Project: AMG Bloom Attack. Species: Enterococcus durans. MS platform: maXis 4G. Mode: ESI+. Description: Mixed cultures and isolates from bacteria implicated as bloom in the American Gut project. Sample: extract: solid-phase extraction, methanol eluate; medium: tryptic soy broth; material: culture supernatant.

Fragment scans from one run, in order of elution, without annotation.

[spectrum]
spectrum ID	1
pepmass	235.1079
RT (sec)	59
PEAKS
86.097=5.3
91.052=6.1
110.072=3.9
116.067=3.6
120.080=100.0
121.085=4.4
129.098=4.5
132.080=3.6
136.056=3.9
136.075=6.9
144.079=7.9
160.076=3.9
162.087=8.8
187.087=3.8
189.101=7.8
207.113=36.5
208.118=4.4
235.110=83.1

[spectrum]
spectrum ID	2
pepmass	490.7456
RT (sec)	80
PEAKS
84.043=2.5
84.080=2.9
110.071=8.7
116.069=10.2
120.080=5.1
129.101=8.5
136.075=2.1
147.075=2.5
217.134=6.3
244.128=8.5
245.129=7.9
261.125=4.1
341.181=7.1
342.184=2.3
360.688=100.0
361.189=39.1
361.689=9.6
488.249=7.6

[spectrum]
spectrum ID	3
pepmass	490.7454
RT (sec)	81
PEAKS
84.080=3.4
110.070=8.0
116.070=10.7
120.079=5.7
129.102=7.3
147.076=2.5
217.133=5.1
244.129=9.1
245.129=7.7
261.123=4.8
289.158=1.7
303.157=1.7
341.181=7.3
342.184=1.9
360.687=100.0
361.189=39.7
361.690=8.7
488.250=7.2

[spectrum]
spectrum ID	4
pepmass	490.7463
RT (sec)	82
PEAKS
84.044=1.8
84.080=1.8
110.070=5.3
116.070=12.8
120.080=5.3
129.101=8.0
147.075=1.9
176.116=1.9
217.133=6.0
244.130=10.0
245.130=8.5
261.124=5.2
341.182=7.4
342.187=1.9
360.688=100.0
361.189=40.0
361.691=8.3
488.251=6.0

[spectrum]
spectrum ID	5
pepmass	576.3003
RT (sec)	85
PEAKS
110.070=24.4
120.080=26.6
155.092=20.8
217.123=33.0
226.119=13.3
235.118=17.2
245.129=37.9
266.125=26.7
314.171=100.0
315.170=17.6
318.164=22.8
331.160=37.9
363.179=14.5
419.720=26.2
420.220=11.5
428.213=34.1
468.248=13.2
576.297=69.0

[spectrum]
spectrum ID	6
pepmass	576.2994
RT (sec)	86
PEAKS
110.071=38.6
120.079=31.0
155.092=27.2
217.122=30.6
226.118=13.1
235.117=25.0
245.128=28.3
266.125=22.3
314.172=100.0
315.173=16.3
318.164=11.0
331.162=31.1
363.177=9.9
419.718=28.2
420.221=11.5
428.215=33.4
468.245=15.4
576.296=61.3

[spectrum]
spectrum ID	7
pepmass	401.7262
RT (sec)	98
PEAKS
84.044=9.2
84.079=47.6
86.094=8.7
110.070=19.5
129.102=25.1
130.049=19.6
136.075=28.8
147.076=39.1
197.129=11.1
227.102=21.2
233.131=11.0
244.127=100.0
245.140=14.2
281.196=9.8
299.208=21.2
338.848=37.7
339.177=12.6
396.258=13.6

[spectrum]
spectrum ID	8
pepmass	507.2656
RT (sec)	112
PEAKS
84.079=5.7
110.070=37.2
120.080=4.9
129.102=7.4
136.075=3.0
141.101=3.5
169.097=4.5
226.154=5.9
227.112=4.7
244.166=25.3
245.170=3.1
266.160=7.6
375.204=3.3
419.206=5.0
420.215=4.5
438.734=3.9
504.256=3.6
507.266=100.0

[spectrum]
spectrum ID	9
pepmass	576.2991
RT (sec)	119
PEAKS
110.070=29.2
120.079=29.7
155.092=19.2
217.123=32.3
226.119=14.0
229.153=16.4
235.119=20.9
245.128=41.7
266.125=25.5
314.171=100.0
315.172=16.6
331.161=42.3
350.138=22.8
363.177=14.2
419.719=29.5
428.215=43.4
468.246=16.5
576.296=70.6

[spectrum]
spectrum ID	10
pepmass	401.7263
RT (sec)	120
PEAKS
84.079=33.4
129.102=17.0
130.049=11.0
136.074=23.9
147.076=26.3
155.117=7.8
181.132=9.6
182.129=4.3
183.147=4.9
200.140=4.7
227.102=13.1
233.128=7.1
244.129=100.0
245.132=11.3
261.122=6.6
281.198=9.3
299.206=21.5
396.259=11.8

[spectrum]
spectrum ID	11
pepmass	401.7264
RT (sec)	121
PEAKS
84.079=31.3
101.107=4.6
129.101=13.5
130.050=10.6
136.075=24.4
147.076=32.8
181.134=7.2
183.148=6.6
197.128=3.8
200.139=5.0
227.102=16.0
233.127=5.9
244.129=100.0
245.132=10.1
261.122=11.3
281.198=6.1
299.208=24.5
396.260=10.6

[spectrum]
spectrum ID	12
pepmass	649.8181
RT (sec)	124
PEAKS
110.070=12.4
193.108=7.9
207.123=9.6
217.117=42.8
221.102=21.3
235.120=14.9
266.125=9.4
285.101=24.9
294.118=7.6
310.142=8.5
314.170=100.0
315.173=16.5
349.162=12.0
363.177=11.2
413.160=17.9
493.238=20.2
541.763=10.5
649.818=75.8

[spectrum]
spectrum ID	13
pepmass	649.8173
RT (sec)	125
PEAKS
110.070=12.8
193.106=9.9
217.118=43.5
221.102=25.2
235.118=14.9
266.126=8.4
285.102=18.6
314.170=100.0
315.173=13.1
349.161=8.1
363.177=9.2
388.170=9.5
413.158=17.8
493.234=19.9
493.737=10.0
541.762=9.7
542.266=8.6
649.817=89.0

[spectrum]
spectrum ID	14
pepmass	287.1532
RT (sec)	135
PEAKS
98.056=2.4
112.083=16.3
113.067=5.7
116.067=100.0
117.070=6.7
120.076=13.2
127.082=13.8
140.078=2.6
142.093=34.5
155.077=8.3
156.089=4.8
157.102=4.4
169.104=16.0
186.130=22.8
197.098=6.3
214.124=62.2
215.127=5.2
217.129=3.2

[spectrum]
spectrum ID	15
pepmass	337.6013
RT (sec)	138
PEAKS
84.023=7.9
86.075=2.7
101.046=2.7
115.059=3.1
120.052=4.8
130.019=17.2
136.044=11.1
143.084=70.8
144.087=6.2
147.041=18.2
171.073=17.4
227.050=13.6
233.075=18.0
244.072=100.0
245.076=11.7
261.063=12.8
262.065=2.5
268.104=4.2

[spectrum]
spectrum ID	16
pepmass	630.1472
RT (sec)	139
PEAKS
84.056=2.7
120.046=5.0
129.065=14.5
130.012=5.3
147.034=13.0
222.062=2.7
227.037=3.6
240.067=5.7
244.061=49.1
245.062=6.8
341.087=3.5
369.087=3.3
387.094=3.3
391.088=6.1
627.142=3.1
627.195=5.7
628.142=4.8
630.147=100.0

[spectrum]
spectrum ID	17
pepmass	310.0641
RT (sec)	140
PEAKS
84.052=17.0
101.073=2.8
104.017=74.9
105.020=3.0
106.012=3.6
116.032=4.5
120.040=16.5
129.058=10.9
130.042=9.1
147.063=15.4
217.061=14.1
226.080=8.0
244.084=100.0
245.050=9.9
245.070=9.0
245.082=9.4
286.071=8.5
310.064=2.5

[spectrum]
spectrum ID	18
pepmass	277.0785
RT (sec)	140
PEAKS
84.015=49.3
84.052=14.6
86.067=78.3
98.028=8.5
115.047=9.0
129.057=8.3
130.006=59.7
147.026=20.0
169.078=23.8
183.088=37.0
190.075=7.9
197.061=13.9
211.073=100.0
212.076=14.8
215.067=6.7
227.026=33.1
244.048=62.6
245.051=13.9

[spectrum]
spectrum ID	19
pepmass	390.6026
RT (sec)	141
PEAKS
84.048=58.0
86.062=15.4
120.034=8.3
129.052=21.2
129.999=10.2
147.019=31.6
169.069=7.2
181.064=9.6
183.078=16.8
197.089=8.4
211.061=7.1
219.076=7.5
227.015=13.7
244.035=100.0
245.036=11.7
247.062=6.0
275.045=6.7
341.122=15.9

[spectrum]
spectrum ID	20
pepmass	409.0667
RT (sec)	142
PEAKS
83.023=22.3
86.057=8.5
139.062=78.4
140.064=5.9
153.035=13.0
167.045=45.9
168.046=4.5
169.059=8.0
195.027=100.0
196.031=9.5
197.042=12.4
199.092=2.7
215.045=49.5
216.047=4.5
292.037=3.0
298.046=18.6
299.046=2.5
359.037=3.4

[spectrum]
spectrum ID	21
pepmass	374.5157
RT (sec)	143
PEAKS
84.004=8.7
84.041=6.9
102.007=8.2
104.004=8.6
120.024=6.5
129.042=6.7
130.025=6.2
147.044=12.7
167.004=61.9
168.006=5.6
185.006=30.2
214.985=11.6
217.033=16.3
226.051=8.0
232.987=40.4
242.968=4.9
244.053=100.0
245.035=15.0

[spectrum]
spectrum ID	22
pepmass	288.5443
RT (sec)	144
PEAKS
83.020=3.3
86.055=24.3
95.015=3.7
110.019=100.0
111.021=5.9
116.015=75.6
117.019=4.1
138.001=4.3
161.033=4.7
178.050=24.5
179.053=2.4
183.063=2.8
206.033=2.8
211.046=2.1
223.051=38.4
224.052=4.7
251.033=48.7
252.036=6.8

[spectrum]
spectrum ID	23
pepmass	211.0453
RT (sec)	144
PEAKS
86.055=10.9
98.013=4.4
114.037=2.6
126.019=0.6
127.027=1.0
138.062=4.1
139.064=0.6
152.994=1.4
154.001=10.0
155.005=1.4
155.082=2.5
183.064=9.3
184.068=1.1
194.029=0.6
211.045=100.0

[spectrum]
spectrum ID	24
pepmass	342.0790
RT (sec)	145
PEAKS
84.039=1.4
86.055=15.7
116.016=3.4
125.996=1.3
132.039=2.1
142.055=1.4
183.064=11.6
184.065=1.7
185.078=2.3
199.089=1.7
211.045=14.0
212.047=1.4
213.059=1.2
229.047=100.0
230.051=10.9
231.059=1.9
245.070=2.0
342.079=21.2

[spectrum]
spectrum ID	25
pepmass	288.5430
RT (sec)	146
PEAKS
83.020=2.8
86.055=27.8
93.000=1.9
110.018=100.0
111.021=5.7
116.015=78.5
117.018=4.2
138.001=4.0
161.034=4.2
178.050=22.3
179.052=2.3
183.062=3.0
206.030=2.5
211.044=1.9
223.050=39.9
224.053=4.6
251.032=45.8
252.034=6.4

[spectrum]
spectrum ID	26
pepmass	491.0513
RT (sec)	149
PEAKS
118.991=1.6
120.022=4.3
136.010=25.0
137.013=2.1
183.025=1.0
183.061=1.1
199.012=2.4
217.030=2.0
226.994=1.7
229.045=100.0
230.048=10.9
231.050=1.3
235.032=10.2
236.034=1.2
245.011=2.5
263.013=5.9
344.018=6.4
373.990=1.3

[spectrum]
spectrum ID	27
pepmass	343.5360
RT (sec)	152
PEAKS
86.054=11.4
112.031=20.1
116.013=15.2
120.019=9.8
127.025=13.2
142.028=29.7
155.005=8.7
156.017=14.0
157.029=7.0
164.001=7.3
169.025=27.6
183.057=7.9
186.044=23.2
197.006=9.1
214.025=35.4
229.043=100.0
230.046=11.0
311.029=11.4

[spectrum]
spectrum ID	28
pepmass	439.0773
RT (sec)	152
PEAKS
86.053=41.4
98.011=5.0
116.013=22.5
125.993=3.4
183.059=57.7
184.062=5.4
211.041=100.0
212.043=7.4
213.053=2.0
215.032=2.6
229.042=42.4
230.046=4.2
296.088=3.9
324.070=64.4
325.072=9.2
326.049=37.1
327.051=5.7
439.077=84.4

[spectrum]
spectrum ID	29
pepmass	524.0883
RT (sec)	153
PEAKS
86.053=13.6
116.013=26.1
120.022=5.7
169.050=69.5
170.053=6.9
185.075=22.1
197.032=100.0
198.034=11.3
213.055=20.7
215.033=9.3
310.060=38.4
312.039=96.2
313.042=16.7
381.099=11.8
409.081=31.9
410.085=6.7
425.069=5.8
524.090=9.1

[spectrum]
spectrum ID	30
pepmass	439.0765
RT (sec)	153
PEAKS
86.053=37.9
98.010=4.4
116.013=21.2
125.992=3.8
183.059=56.9
184.062=6.0
211.040=100.0
212.043=10.4
213.052=1.6
229.042=36.4
230.046=4.1
296.087=4.4
324.069=63.0
325.072=10.4
326.048=32.8
327.051=4.8
342.072=1.8
439.077=87.5

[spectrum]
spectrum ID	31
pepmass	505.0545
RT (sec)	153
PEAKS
86.053=5.3
118.989=1.7
136.008=18.7
137.010=1.6
183.059=1.5
229.042=100.0
230.044=11.0
231.045=1.2
249.037=10.9
250.040=1.6
277.019=3.7

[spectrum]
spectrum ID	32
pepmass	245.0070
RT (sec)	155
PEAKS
98.010=9.1
103.002=1.4
120.020=51.7
121.023=4.6
125.009=0.8
126.016=0.8
130.983=1.0
137.001=1.0
148.003=0.7
152.990=3.8
153.997=34.2
154.999=2.6
172.027=4.3
200.005=0.7
217.026=8.8
218.028=1.1
227.989=1.0
245.007=100.0

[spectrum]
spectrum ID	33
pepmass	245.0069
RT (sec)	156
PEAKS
98.010=10.0
103.001=1.9
105.016=1.2
120.020=59.4
121.023=4.2
122.028=1.1
125.008=2.2
126.016=2.5
137.002=1.1
148.000=1.2
152.989=4.8
153.997=31.4
154.999=4.3
172.024=4.2
200.006=1.1
217.024=8.2
218.026=1.3
245.007=100.0

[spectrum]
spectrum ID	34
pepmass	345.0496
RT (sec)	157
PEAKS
83.018=6.4
86.052=31.5
110.015=100.0
111.017=5.4
116.012=46.0
165.979=8.4
178.045=34.6
183.056=7.4
206.027=5.4
211.038=5.1
217.041=8.1
223.043=50.0
224.049=7.3
229.041=83.3
230.043=8.8
234.008=9.5
251.026=90.2
252.028=13.1

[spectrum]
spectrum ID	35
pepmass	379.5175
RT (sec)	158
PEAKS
84.001=20.2
102.002=44.3
118.026=100.0
120.019=39.0
141.030=16.4
143.045=60.6
169.012=13.2
171.028=47.2
183.021=15.3
199.007=25.8
217.025=61.6
226.989=58.4
229.004=34.4
245.006=88.7
247.004=12.7
268.031=49.0
326.006=15.9
344.010=76.0

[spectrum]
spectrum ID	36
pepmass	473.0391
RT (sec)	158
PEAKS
86.053=7.4
116.011=5.5
120.020=9.8
183.058=4.5
197.026=2.6
211.041=2.6
217.025=14.7
218.029=2.3
229.040=100.0
230.042=12.2
245.005=10.3
246.006=2.5
247.022=3.1
263.009=4.3
358.028=2.1
376.035=11.2
377.039=1.7
473.035=7.5

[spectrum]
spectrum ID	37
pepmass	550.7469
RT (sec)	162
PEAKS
116.060=3.7
120.070=4.2
127.075=3.8
133.049=4.8
136.063=27.2
155.068=16.1
183.134=8.7
213.068=9.3
217.115=13.6
230.094=100.0
231.096=10.0
235.124=16.5
245.107=8.9
252.113=4.3
263.117=8.9
337.197=10.8
365.188=18.4
366.191=3.5

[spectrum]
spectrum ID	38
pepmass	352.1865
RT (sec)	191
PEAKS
84.042=5.6
120.079=2.0
123.055=8.1
137.071=1.7
137.105=6.2
161.106=1.6
167.115=2.2
179.117=69.1
180.119=5.8
194.117=6.1
207.111=4.7
208.096=1.3
235.108=100.0
236.110=11.5
279.209=4.0
307.203=2.0
350.197=1.8
352.187=55.6

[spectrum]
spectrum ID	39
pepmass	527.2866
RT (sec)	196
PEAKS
86.094=2.3
145.065=2.8
172.076=16.7
173.075=1.5
185.049=3.0
186.052=1.5
200.070=100.0
201.073=14.9
202.079=1.7
227.117=1.8
229.155=21.0
230.157=2.2
262.107=1.8
271.143=34.2
272.144=3.0
299.140=37.7
300.141=7.9
303.171=2.3

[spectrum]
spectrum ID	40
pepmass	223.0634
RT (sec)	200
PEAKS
91.059=25.0
162.973=27.9
164.073=25.0
164.106=37.5
164.128=24.0
178.130=34.6
179.111=26.9
190.995=45.2
194.980=16.3
196.005=24.0
196.129=14.4
197.128=19.2
197.984=17.3
200.971=20.2
204.106=20.2
207.031=45.2
209.011=96.1
223.066=100.0

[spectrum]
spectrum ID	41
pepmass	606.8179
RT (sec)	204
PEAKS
86.096=13.0
101.069=9.0
120.080=9.2
136.074=55.9
155.079=8.2
183.149=18.4
217.130=9.9
230.114=100.0
231.115=13.9
245.125=11.9
253.190=8.8
326.168=12.2
337.223=14.8
344.180=37.3
345.189=14.0
365.218=21.4
583.319=11.8
604.304=11.8

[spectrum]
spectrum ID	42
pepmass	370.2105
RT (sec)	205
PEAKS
86.095=12.4
132.102=3.8
160.049=10.3
178.060=46.0
179.063=7.7
183.149=18.3
188.044=3.6
206.055=34.1
207.060=3.5
211.145=12.0
217.068=3.8
229.154=75.3
230.157=9.6
242.143=5.0
273.134=100.0
274.138=17.9
301.129=83.7
302.130=13.2

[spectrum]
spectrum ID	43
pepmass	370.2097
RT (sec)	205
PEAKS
86.094=14.4
160.051=9.5
178.061=40.5
179.059=4.6
183.147=15.1
186.099=3.4
188.044=4.1
206.054=29.3
207.057=3.6
211.143=11.4
229.154=79.1
230.157=9.5
231.091=3.0
242.141=4.0
273.134=100.0
274.137=12.8
301.129=68.6
302.131=11.8

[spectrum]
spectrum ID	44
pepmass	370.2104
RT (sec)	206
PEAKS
86.095=17.5
120.078=5.5
132.102=5.1
178.059=30.4
179.064=6.5
183.151=13.8
188.044=10.2
206.058=21.2
211.142=12.1
225.160=5.4
229.154=95.1
230.158=4.7
269.136=5.9
273.132=100.0
274.140=8.4
301.129=70.1
302.134=6.3
327.176=5.6

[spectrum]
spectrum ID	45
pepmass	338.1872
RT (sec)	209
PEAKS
84.961=10.3
132.051=6.7
136.062=13.4
140.066=7.5
151.049=13.0
156.131=8.4
162.099=9.6
168.053=41.2
169.053=9.4
190.099=12.3
210.957=6.7
218.095=23.6
218.130=7.1
220.101=6.9
247.130=24.7
291.128=7.1
321.167=10.9
338.188=100.0

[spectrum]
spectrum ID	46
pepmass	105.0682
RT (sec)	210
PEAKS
79.052=11.8
88.925=5.4
103.059=8.0
105.068=100.0

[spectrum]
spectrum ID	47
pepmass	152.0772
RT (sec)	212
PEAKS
83.082=30.8
96.027=8.5
108.039=22.3
110.059=28.5
117.057=16.1
119.056=15.4
122.081=16.9
123.091=99.2
132.164=21.5
135.090=100.0
136.073=20.0
138.067=50.8

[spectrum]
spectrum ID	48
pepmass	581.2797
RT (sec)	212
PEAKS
110.072=6.5
166.083=6.8
189.011=10.2
213.014=6.2
223.077=6.6
229.155=11.8
234.133=6.3
245.113=19.8
298.137=6.8
346.189=8.8
361.217=6.6
464.265=6.5
531.738=20.9
532.239=8.8
532.745=7.8
572.766=10.2
579.278=6.6
581.281=100.0

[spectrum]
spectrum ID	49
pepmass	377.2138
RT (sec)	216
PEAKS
120.080=100.0
148.077=60.2
151.091=15.8
166.086=74.3
168.063=9.1
184.129=21.4
192.077=23.0
220.073=24.9
227.068=9.9
229.157=26.5
242.084=11.0
250.032=11.8
270.042=9.1
287.146=25.1
288.153=15.8
315.145=48.4
347.366=12.3
364.657=23.0

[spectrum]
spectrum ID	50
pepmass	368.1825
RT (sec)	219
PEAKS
110.071=10.7
118.083=6.8
120.054=6.2
184.097=27.2
195.113=19.8
196.085=7.8
211.108=8.2
217.068=8.7
221.082=6.8
229.152=11.9
241.118=14.1
242.142=6.0
251.104=100.0
252.106=8.4
276.130=7.5
301.120=9.3
321.083=8.2
349.213=7.1

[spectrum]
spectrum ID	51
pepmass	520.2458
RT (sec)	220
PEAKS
86.095=9.6
126.023=5.7
136.074=7.5
191.127=4.5
221.162=10.9
229.156=5.9
249.158=21.0
266.080=5.8
310.115=4.8
317.094=4.5
326.106=6.9
346.105=4.1
412.658=4.1
463.701=33.3
464.203=13.1
485.226=5.0
511.726=6.5
520.243=100.0

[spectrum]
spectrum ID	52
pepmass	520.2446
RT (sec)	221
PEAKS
86.095=9.1
127.085=2.3
136.075=6.0
221.165=2.8
229.157=2.7
244.063=2.2
249.164=5.4
277.144=2.5
292.114=3.1
315.121=2.5
326.112=3.4
345.160=3.5
425.210=3.7
463.700=35.8
464.201=13.8
464.712=5.2
499.192=4.0
520.242=100.0

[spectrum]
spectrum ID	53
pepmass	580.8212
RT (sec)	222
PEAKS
98.061=5.6
116.074=5.5
120.080=5.1
195.111=6.8
199.106=8.7
207.148=47.6
208.157=7.9
215.133=5.0
217.133=10.0
227.106=9.0
229.112=6.5
235.144=100.0
245.126=7.4
251.101=5.1
342.182=11.9
344.187=13.8
345.187=8.1
455.256=6.0

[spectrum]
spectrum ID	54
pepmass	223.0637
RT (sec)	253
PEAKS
80.049=41.7
98.058=51.7
113.061=45.0
141.957=43.3
147.092=63.3
151.021=66.7
154.070=48.3
171.083=53.3
179.007=68.3
179.062=43.3
180.979=58.3
187.029=43.3
191.012=68.3
192.063=43.3
199.991=43.3
206.156=90.0
207.030=58.3
223.061=100.0

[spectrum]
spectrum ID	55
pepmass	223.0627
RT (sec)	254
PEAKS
95.011=25.5
126.029=30.9
129.063=29.8
133.013=67.0
133.957=27.7
180.088=25.5
180.938=26.6
180.980=55.3
183.114=27.7
190.999=25.5
193.095=26.6
195.036=35.1
196.968=31.9
199.951=33.0
200.972=26.6
208.010=24.5
211.144=26.6
223.064=100.0

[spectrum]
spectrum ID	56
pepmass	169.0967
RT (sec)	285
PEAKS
84.959=5.8
85.025=10.5
86.956=10.3
96.080=7.5
98.059=5.3
113.104=7.8
123.049=4.8
127.014=8.5
131.058=6.3
136.009=6.5
138.056=7.8
141.108=14.5
145.057=11.3
146.082=9.0
169.099=100.0

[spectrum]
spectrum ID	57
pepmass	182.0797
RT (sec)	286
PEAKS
109.031=11.8
117.056=12.2
118.067=9.1
127.123=14.2
130.060=10.8
137.076=13.9
138.068=17.2
141.967=8.4
143.001=6.4
153.104=9.8
153.140=9.8
155.112=6.4
158.912=9.5
163.085=7.8
164.070=21.3
165.112=10.8
169.050=22.6
182.077=100.0

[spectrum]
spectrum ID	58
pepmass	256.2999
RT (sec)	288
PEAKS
126.091=10.0
151.151=11.9
161.968=13.3
167.054=16.2
187.028=11.9
188.073=9.5
191.088=8.6
197.127=19.0
209.126=7.6
211.132=8.1
229.073=5.2
230.102=10.5
233.057=16.7
234.110=11.4
237.130=6.7
237.233=9.0
256.300=100.0

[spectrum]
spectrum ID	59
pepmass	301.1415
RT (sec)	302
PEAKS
84.043=9.2
118.065=8.9
153.002=5.0
171.012=8.6
177.162=5.0
185.165=5.5
188.070=5.0
189.021=6.3
191.004=6.3
209.964=6.8
222.106=10.7
252.112=5.5
257.255=5.0
279.061=5.0
279.923=7.6
290.107=12.6
290.997=6.0
301.143=100.0

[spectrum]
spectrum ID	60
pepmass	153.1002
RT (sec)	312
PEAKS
108.082=5.5
110.065=7.7
110.085=8.9
123.085=10.7
125.072=7.4
128.985=7.7
133.071=8.6
135.079=6.4
136.074=6.8
148.027=4.9
153.101=100.0
